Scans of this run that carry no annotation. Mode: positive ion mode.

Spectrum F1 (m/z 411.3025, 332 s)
117.0079 <100>
175.1620 <8>
271.2506 <16>
319.2602 <8>
324.2160 <11>
350.3430 <9>
353.2824 <33>
365.3992 <17>
366.3512 <27>
369.1070 <9>
375.2748 <7>
379.2139 <7>
393.2820 <80>
394.3268 <21>

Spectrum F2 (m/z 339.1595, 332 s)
93.0701 <2>
95.0863 <5>
97.1020 <2>
113.1095 <2>
126.0913 <2>
142.9395 <100>
149.1342 <2>
158.1938 <2>
213.1483 <2>
215.1400 <2>
254.0658 <2>
274.7078 <2>
321.1883 <3>
339.1576 <98>

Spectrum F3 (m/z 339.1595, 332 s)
143.0089 <32>
165.1250 <5>
241.2630 <5>
254.1346 <7>
269.2109 <7>
277.3282 <5>
278.3125 <18>
279.2104 <62>
295.2205 <6>
297.1522 <47>
304.2377 <6>
311.3463 <6>
321.1678 <100>
322.2508 <20>

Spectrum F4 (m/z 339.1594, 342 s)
94.9918 <5>
135.1734 <4>
142.9867 <27>
247.2842 <6>
265.2272 <11>
278.1512 <9>
279.2935 <42>
293.2291 <5>
295.2474 <5>
297.1936 <27>
303.3294 <8>
304.3198 <6>
311.3151 <8>
321.2544 <100>

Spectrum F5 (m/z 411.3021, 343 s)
117.1301 <100>
271.2563 <10>
283.3008 <4>
297.2452 <4>
337.3480 <6>
350.2910 <5>
351.3273 <7>
353.3548 <17>
367.3974 <5>
369.3386 <6>
375.3139 <6>
393.2938 <68>
394.2418 <17>
402.9734 <4>

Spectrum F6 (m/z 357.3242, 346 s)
115.1365 <5>
205.2199 <6>
247.2435 <11>
251.1616 <6>
259.1630 <5>
265.2585 <44>
268.0743 <5>
283.1908 <28>
295.2454 <30>
297.2416 <5>
299.2996 <83>
301.2601 <5>
321.3262 <10>
339.4195 <100>

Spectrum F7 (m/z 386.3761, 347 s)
88.0560 <100>
208.0627 <7>
299.2279 <32>
324.2004 <1>
325.3018 <6>
348.7188 <1>
350.2135 <3>
358.1896 <1>
368.2552 <16>
369.2043 <4>

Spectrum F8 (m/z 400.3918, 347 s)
102.1352 <100>
254.2662 <3>
284.2697 <2>
299.1605 <14>
300.3065 <11>
318.3333 <9>
324.3163 <4>
339.4062 <4>
340.3515 <6>
342.3489 <24>
364.2917 <7>
365.3788 <2>
372.4435 <10>
382.4211 <40>

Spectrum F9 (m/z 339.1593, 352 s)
142.9157 <100>
229.2161 <6>
247.2756 <7>
265.3299 <25>
269.2492 <6>
279.3257 <15>
283.2296 <7>
293.3678 <10>
295.1820 <7>
297.2705 <23>
303.3608 <14>
311.3050 <11>
321.2881 <79>
322.2375 <9>

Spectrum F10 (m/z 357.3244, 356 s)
135.1656 <5>
179.0977 <4>
245.2254 <4>
265.2846 <32>
279.2009 <4>
283.1887 <37>
295.3421 <8>
299.2367 <58>
301.2445 <10>
311.1545 <6>
312.3705 <7>
321.2724 <5>
339.2561 <100>
340.3041 <6>

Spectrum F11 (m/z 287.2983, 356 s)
240.2340 <1>
241.2373 <14>
242.2403 <21>
287.2984 <100>

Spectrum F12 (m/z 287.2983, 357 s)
240.2547 <15>
241.2679 <100>
242.2493 <12>

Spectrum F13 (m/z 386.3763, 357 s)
144.1816 <88>
159.1188 <93>
295.2418 <89>
296.0914 <100>
360.0293 <95>

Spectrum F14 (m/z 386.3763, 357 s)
88.0707 <100>
105.0401 <2>
197.2178 <1>
205.0432 <1>
265.1114 <2>
274.3449 <1>
287.2292 <1>
299.2222 <35>
313.3495 <12>
325.9316 <1>
350.3628 <2>
368.2462 <19>
369.2049 <4>
377.8133 <1>

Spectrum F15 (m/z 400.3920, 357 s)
102.1285 <16>
106.9773 <8>
148.9945 <9>
177.9511 <8>
238.9413 <8>
245.2273 <15>
273.2224 <30>
274.7705 <10>
297.7859 <9>
301.2171 <8>
318.2440 <59>
323.9855 <10>
340.3592 <8>
372.3277 <100>

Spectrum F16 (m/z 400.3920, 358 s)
102.1116 <63>
199.1203 <6>
255.2914 <6>
273.3226 <17>
299.1754 <35>
300.2264 <48>
301.2738 <14>
313.3065 <100>
318.2544 <74>
340.3483 <7>
342.3227 <10>
372.4382 <65>
382.3037 <52>
383.2486 <7>

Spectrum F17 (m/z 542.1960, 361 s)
184.1197 <28>
255.1994 <9>
377.6816 <9>
381.2625 <10>
422.9623 <11>
480.3949 <13>
483.3934 <15>
484.4212 <50>
487.9000 <21>
496.0260 <22>
498.3491 <9>
523.2614 <34>
524.3378 <100>
525.4522 <44>

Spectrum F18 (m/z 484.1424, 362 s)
167.9391 <27>
224.1674 <6>
255.0836 <4>
271.9662 <16>
287.1605 <6>
301.1273 <13>
302.1389 <100>
333.0682 <14>
380.0633 <7>
426.2834 <14>
436.1558 <41>
465.3618 <5>
466.3672 <13>
467.3872 <43>

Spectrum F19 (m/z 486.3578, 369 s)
292.3113 <2>
302.0884 <5>
303.2474 <3>
304.2368 <2>
344.2715 <2>
359.3683 <3>
360.2880 <3>
399.2194 <24>
428.3391 <7>
438.1200 <3>
467.5457 <2>
468.3884 <18>
469.3233 <100>
470.0105 <2>

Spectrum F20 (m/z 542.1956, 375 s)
444.2716 <10>
455.4106 <13>
480.3547 <18>
481.4404 <14>
482.3131 <12>
483.3708 <13>
484.2564 <33>
500.2296 <10>
505.3559 <12>
506.8763 <23>
509.1025 <12>
523.4575 <53>
524.4156 <100>
525.4025 <41>

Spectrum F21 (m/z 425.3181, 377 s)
117.0176 <100>
217.1200 <4>
285.2364 <5>
343.2540 <8>
363.1683 <5>
365.2093 <7>
367.3395 <17>
380.4279 <6>
389.3498 <6>
393.3632 <8>
397.2097 <6>
406.3925 <9>
407.2521 <59>
408.2173 <7>

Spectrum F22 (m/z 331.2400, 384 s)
120.9312 <9>
217.1670 <7>
233.2194 <9>
243.0737 <12>
253.0008 <7>
255.1086 <13>
257.1441 <7>
271.1932 <13>
273.2055 <8>
287.2253 <9>
295.2033 <7>
303.2312 <9>
313.1867 <100>
314.1676 <9>

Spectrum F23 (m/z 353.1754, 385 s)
142.9019 <67>
229.0779 <8>
237.2611 <9>
261.2789 <10>
270.9615 <8>
279.2167 <60>
281.3029 <19>
283.0416 <12>
295.3423 <8>
309.0338 <12>
311.3328 <8>
325.1697 <27>
335.2333 <100>
336.3978 <26>

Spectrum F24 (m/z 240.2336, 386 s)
97.1114 <5>
134.1689 <16>
150.1106 <11>
152.1062 <18>
158.1472 <18>
178.1623 <6>
198.2503 <20>
206.2362 <15>
212.1989 <100>
212.8439 <8>
222.2383 <30>
223.2490 <10>
225.2086 <81>
232.0125 <6>

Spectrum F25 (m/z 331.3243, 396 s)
268.2656 <10>
269.2686 <26>
270.2718 <100>

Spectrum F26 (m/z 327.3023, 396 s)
70.0521 <3>
71.0776 <5>
74.0981 <13>
86.1085 <5>
99.0500 <100>
100.1298 <6>
117.0850 <7>
242.2568 <4>
251.0791 <5>
266.2290 <24>
267.1605 <3>
282.2497 <31>
284.2270 <61>
309.2245 <11>

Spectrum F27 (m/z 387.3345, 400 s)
243.1902 <3>
281.3192 <6>
285.2169 <3>
299.2397 <8>
313.2151 <4>
317.3206 <3>
323.2933 <15>
324.2096 <23>
325.2683 <86>
327.2563 <5>
329.2387 <97>
351.3509 <8>
369.2654 <100>
370.3030 <12>

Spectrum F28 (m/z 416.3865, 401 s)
88.1241 <86>
119.1616 <2>
248.1729 <2>
310.7587 <2>
318.2538 <1>
329.3060 <100>
330.1380 <1>
356.1962 <2>
380.3880 <2>
381.2745 <1>
384.6814 <2>
388.4069 <1>
398.3047 <21>
399.3177 <9>

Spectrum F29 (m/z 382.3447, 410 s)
107.9414 <9>
121.0295 <11>
148.1008 <11>
158.8039 <12>
187.9413 <12>
196.8833 <14>
249.1236 <12>
324.2907 <62>
336.3255 <15>
364.2335 <26>
382.3477 <100>

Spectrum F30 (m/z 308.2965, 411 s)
114.0609 <36>
142.0541 <51>
156.1582 <42>
161.1254 <20>
176.0524 <23>
184.1818 <21>
198.1858 <33>
212.1395 <40>
221.2027 <31>
224.2001 <30>
226.1998 <54>
238.2285 <31>
245.2068 <100>
263.2767 <57>

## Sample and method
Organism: Homo sapiens
Instrument: LTQ Orbitrap Velos
Treatment: viral protein NSP9 plasmid
Material: cells
Time: 48 h
Strain: HEK293T
Data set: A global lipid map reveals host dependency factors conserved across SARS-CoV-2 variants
